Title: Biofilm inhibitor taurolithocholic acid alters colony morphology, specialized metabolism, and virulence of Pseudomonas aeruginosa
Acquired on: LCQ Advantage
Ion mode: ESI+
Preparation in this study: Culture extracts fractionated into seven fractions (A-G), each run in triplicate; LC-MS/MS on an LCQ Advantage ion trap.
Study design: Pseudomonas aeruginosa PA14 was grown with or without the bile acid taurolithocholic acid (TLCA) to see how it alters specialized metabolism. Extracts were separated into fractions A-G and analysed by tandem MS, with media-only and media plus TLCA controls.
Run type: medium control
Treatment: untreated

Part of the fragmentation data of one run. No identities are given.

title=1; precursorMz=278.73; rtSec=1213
m/z	I
106.97	17
146.74	5
148.96	100
164.80	12
166.66	49
196.66	6
204.58	56
220.08	5
221.48	6
224.74	16
229.12	7
231.96	3
234.45	11
235.83	6
248.44	13
250.19	4
264.64	8
266.81	3

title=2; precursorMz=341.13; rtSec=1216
m/z	I
116.76	6
156.29	17
164.61	19
264.67	10
266.97	15
291.29	8
310.94	48
312.55	100
326.61	58
330.47	46
332.52	55
339.29	3
341.28	34

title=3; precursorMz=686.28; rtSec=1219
m/z	I
312.36	5
334.37	28
335.55	11
348.64	5
352.50	19
358.31	13
365.57	5
379.87	5
430.50	19
457.62	5
460.86	6
490.66	6
573.10	100
574.17	50
579.25	11
588.80	8
601.12	6
603.47	6
604.13	14
605.04	35
605.87	6
686.18	48

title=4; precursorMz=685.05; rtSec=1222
m/z	I
312.58	4
316.96	5
326.76	4
331.09	4
334.09	5
334.78	14
351.19	5
352.49	22
358.58	20
359.60	5
366.60	6
372.47	4
388.79	3
391.14	3
428.87	30
429.79	5
461.08	7
573.10	100
588.38	4
603.31	4
604.41	28
685.27	14

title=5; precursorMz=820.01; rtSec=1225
m/z	I
325.76	13
480.31	32
483.15	39
504.12	35
509.86	58
513.55	19
527.16	19
537.54	40
545.77	32
563.81	60
642.92	49
684.93	71
710.66	75
733.72	59
744.96	73
753.69	12
755.99	100
773.20	19
791.57	47
796.43	44
801.45	74

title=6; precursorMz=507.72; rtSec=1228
m/z	I
283.04	32
321.08	27
330.55	55
337.55	31
351.40	83
352.39	26
360.79	34
363.29	28
368.39	40
370.65	37
381.25	42
384.31	44
394.86	27
426.05	25
427.99	42
434.44	100
448.21	30
454.15	84
476.00	36
478.40	45
489.45	35
507.41	32

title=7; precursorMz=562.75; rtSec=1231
m/z	I
174.82	42
185.02	6
248.99	10
266.12	53
308.11	7
326.98	15
330.82	12
360.44	73
364.93	32
383.63	18
384.97	6
397.40	8
414.06	26
430.01	19
442.78	12
465.87	100
469.34	21
475.06	10
483.76	8
523.06	30
539.51	35
553.59	21

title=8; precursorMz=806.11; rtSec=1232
m/z	I
334.67	7
366.51	6
377.16	12
412.35	11
413.11	71
414.17	100
414.99	39
433.15	10
474.49	11
504.87	7
509.39	8
521.99	14
523.87	22
557.63	6
692.58	20
693.77	15
723.16	7
758.83	49
759.64	31
787.42	4
788.33	9
802.97	9

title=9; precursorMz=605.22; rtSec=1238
m/z	I
358.65	14
369.71	93
370.91	9
409.45	11
413.07	5
418.33	60
422.58	5
425.69	64
437.23	9
464.20	12
478.35	29
482.68	17
493.08	100
494.38	14
507.23	10
514.57	19
537.04	6
549.07	98
566.92	7
576.57	5
594.79	81
595.41	32

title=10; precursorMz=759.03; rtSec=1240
m/z	I
264.85	6
266.87	19
268.89	6
280.90	21
282.72	14
284.66	4
296.89	11
297.85	5
298.56	100
312.58	29
313.60	7
342.50	5
344.46	4
358.55	20
372.60	11
386.72	5
414.77	7
428.12	4
428.83	51
502.77	86
740.71	4
759.41	4

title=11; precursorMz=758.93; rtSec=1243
m/z	I
238.51	4
248.64	5
266.95	9
281.02	13
282.03	6
282.79	7
296.56	6
298.51	100
312.69	12
344.40	5
353.79	4
354.94	4
358.54	31
372.45	6
385.97	5
414.88	8
415.89	6
428.70	42
444.65	7
446.61	5
502.70	45
534.11	6

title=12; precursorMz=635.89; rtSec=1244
m/z	I
263.11	16
280.87	12
362.63	27
488.71	24
490.85	30
499.60	31
508.94	57
535.83	88
569.35	100
581.79	15
605.68	64
